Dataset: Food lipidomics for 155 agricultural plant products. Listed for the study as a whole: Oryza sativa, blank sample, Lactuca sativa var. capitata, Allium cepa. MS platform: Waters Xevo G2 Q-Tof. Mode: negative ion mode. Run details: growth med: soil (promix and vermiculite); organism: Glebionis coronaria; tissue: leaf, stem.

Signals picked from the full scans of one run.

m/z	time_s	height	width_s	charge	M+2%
944.731	374	5.8e2	3	1	-
852.653	374	4.3e2	4	1	-
506.464	374	3.2e2	2	-	-
756.657	374	2.5e2	3	-	-
643.563	374	2.0e2	2	-	-
130.039	374	1.5e2	3	-	-
901.662	374	3.7e2	4	-	-
195.808	374	3.6e2	5	-	-
320.721	374	2.9e2	2	-	-
992.752	374	2.9e2	3	-	-
601.531	374	1.8e2	2	-	-
182.835	374	1.4e2	2	-	-
884.642	374	1.5e2	2	-	-
934.711	375	3.2e2	4	1	-
916.702	375	1.8e2	4	-	-
670.445	375	3.5e2	3	-	-
697.489	375	3.5e2	4	-	-
938.534	376	4.8e2	3	-	-
876.663	376	2.7e2	2	-	-
123.057	376	2.6e2	2	-	-
619.505	376	4.4e2	2	-	-
158.972	376	4.1e2	3	-	-
601.524	376	2.4e2	2	-	-
1091.731	376	2.1e2	4	-	-
219.847	376	1.9e2	3	-	-
938.629	376	2.6e2	3	-	-
588.507	376	1.8e2	1	-	-
842.645	377	5.0e2	2	-	-
1055.776	377	4.5e2	2	-	-
887.674	377	2.9e2	5	-	-
320.712	377	2.7e2	1	-	-
199.805	377	2.0e2	5	-	-
107.023	377	1.6e2	1	-	-
915.690	377	5.7e2	1	-	-
872.588	377	2.3e2	2	-	-
842.584	377	2.2e2	3	-	-
564.513	377	1.6e2	3	-	-
146.878	377	1.5e2	2	-	-
615.524	377	2.3e2	3	-	-
951.517	377	1.4e2	2	-	-
594.472	378	4.2e2	5	-	-
694.454	378	3.5e2	4	-	-
802.569	378	2.9e2	1	-	-
894.672	378	2.4e2	4	-	-
828.649	379	3.8e2	3	-	-
1056.783	379	1.7e2	3	-	-
872.545	379	1.5e2	2	-	-
595.483	379	4.1e2	3	-	-
747.627	379	1.8e2	3	-	-
1081.802	379	1.5e2	4	-	-
148.053	380	1.6e2	5	-	-
533.493	380	5.7e2	3	-	-
1057.757	380	3.1e2	2	-	-
938.609	380	2.4e2	3	-	-
773.665	381	4.0e2	4	-	-
746.642	381	6.4e2	3	1	-
142.885	381	3.9e2	2	-	-
144.881	381	3.0e2	5	-	-
757.672	381	2.5e2	2	-	-
726.554	381	2.3e2	1	-	-
885.680	381	6.2e2	2	-	-
672.464	381	5.0e2	5	-	-
197.808	381	4.6e2	7	-	-
915.682	381	4.4e2	2	-	-
808.619	381	2.9e2	2	-	-
1558.056	381	2.5e2	2	-	-
928.745	381	2.1e2	2	-	-
793.440	381	2.1e2	3	-	-
158.975	382	3.5e2	2	-	-
826.641	382	2.2e2	1	-	-
134.034	382	2.0e2	2	-	-
828.657	382	4.4e2	5	-	-
1442.917	382	4.3e2	1	-	-
842.586	382	2.8e2	2	-	-
1083.782	382	2.3e2	4	1	-
914.681	382	6.6e2	3	-	-
137.008	382	1.9e2	2	-	-
1080.799	382	1.6e2	3	-	-
1559.040	382	1.4e2	4	-	-
592.543	383	2.3e2	3	-	-
1441.931	383	2.0e2	2	-	-
727.669	383	1.9e2	2	-	-
756.665	383	6.1e2	4	1	-
1557.067	383	3.2e2	3	-	-
1084.779	383	2.5e2	4	-	-
673.468	383	1.6e2	5	-	-
728.640	383	6.6e2	2	-	-
1558.090	383	2.5e2	3	-	-
517.460	383	1.8e2	6	-	-
1055.779	383	1.5e2	4	-	-
575.507	384	3.5e2	4	-	-
802.561	384	3.4e2	4	-	-
1125.708	384	3.6e2	2	-	-
1041.739	384	2.6e2	3	-	-
669.460	385	4.4e2	1	-	-
852.640	385	2.5e2	3	-	-
1073.745	385	5.1e2	3	1	-
776.687	385	3.8e2	3	-	-
758.645	385	3.1e2	3	-	-
320.713	385	2.8e2	3	-	-
790.615	386	4.2e2	3	-	-
939.520	386	2.6e2	4	-	-
1063.723	386	2.0e2	6	1	-
577.558	386	4.1e2	5	-	-
692.670	386	2.5e2	3	-	-
1090.738	386	2.3e2	3	-	-
853.640	386	2.2e2	3	-	-
124.052	386	2.1e2	5	-	-
766.611	387	2.1e2	2	-	-
1069.768	387	4.1e2	4	-	-
1105.728	387	3.3e2	5	-	-
144.883	387	2.0e2	5	-	-
182.838	387	1.4e2	4	-	-
592.531	387	3.5e2	3	-	-
1065.701	387	3.1e2	2	-	-
1558.060	387	1.9e2	1	-	-
1100.763	387	1.7e2	4	-	-
697.488	387	1.6e2	3	-	-
842.594	388	2.2e2	2	-	-
158.976	388	3.7e2	4	-	-
696.473	388	5.8e2	3	1	-
766.634	388	3.2e2	3	-	-
1557.037	388	1.6e2	2	-	-
938.542	389	3.4e2	3	-	-
174.955	389	2.6e2	2	-	-
909.674	389	1.7e2	2	-	-
123.053	389	3.6e2	2	-	-
670.455	389	2.0e2	11	-	-
517.468	389	3.7e2	1	-	-
826.639	389	1.7e2	2	-	-
1442.919	389	2.5e2	6	-	-
123.057	389	2.2e2	5	-	-
485.298	389	2.0e2	3	-	-
843.588	389	1.6e2	5	-	-
764.611	390	6.5e2	6	-	-
694.455	390	4.0e2	8	-	-
873.692	390	2.1e2	3	-	-
875.665	390	1.5e2	3	-	-
1441.903	390	3.2e2	6	-	-
549.516	390	2.0e2	6	-	-
1443.911	390	1.6e2	2	-	-
221.842	390	1.7e2	3	-	-
826.546	390	1.6e2	3	1	-
765.623	392	4.1e2	5	-	-
696.478	392	3.2e2	4	-	-
219.849	392	2.4e2	3	-	-
582.478	393	4.4e2	3	-	-
195.808	393	2.8e2	10	-	-
871.634	393	2.6e2	3	-	-
158.972	394	6.7e2	6	-	-
630.519	394	5.8e2	6	-	-
134.034	394	3.5e2	5	-	-
142.883	394	2.1e2	11	-	-
106.041	394	1.5e2	5	-	-
197.807	394	3.5e2	6	-	-
673.484	394	2.8e2	7	-	-
136.049	394	1.6e2	5	-	-
533.504	395	2.7e2	7	-	-
708.341	395	2.5e2	5	-	-
150.067	395	3.9e2	3	-	-
588.510	395	2.5e2	4	-	-
144.885	395	2.3e2	7	-	-
814.565	395	2.0e2	3	-	-
757.659	396	1.8e2	4	-	-
697.488	397	3.7e2	5	-	-
543.542	397	3.5e2	2	-	-
320.718	397	1.4e2	9	-	-
322.718	397	2.8e2	11	-	-
631.516	397	2.1e2	4	-	-
1058.816	398	2.5e2	6	-	-
182.834	398	1.5e2	8	-	-
174.955	398	2.2e2	4	-	-
123.058	398	2.0e2	5	-	-
952.528	399	2.6e2	5	-	-
139.008	399	2.1e2	3	-	-
826.552	399	1.9e2	3	-	-
922.675	399	1.8e2	5	-	-
219.845	399	3.0e2	3	-	-
691.422	399	1.7e2	7	-	-
671.598	400	2.8e2	3	-	-
802.563	400	3.1e2	3	-	-
937.521	401	4.0e2	2	-	-
146.958	401	1.4e2	2	-	-
939.726	401	2.6e2	4	-	-
1465.923	401	3.2e2	2	-	-
842.592	401	2.2e2	2	-	-
929.693	401	2.0e2	2	-	-
923.690	402	2.1e2	2	-	-
769.431	402	2.1e2	3	-	-
199.804	403	2.3e2	2	-	-
801.611	403	1.8e2	2	-	-
144.880	403	2.7e2	2	-	-
148.047	403	2.2e2	3	-	-
615.526	403	1.6e2	3	-	-
195.807	403	1.4e2	2	-	-
669.444	403	3.4e2	4	-	-
904.690	403	1.5e2	2	-	-
763.610	403	1.5e2	2	-	-
182.838	403	1.5e2	3	-	-
109.039	404	6.4e2	4	-	-
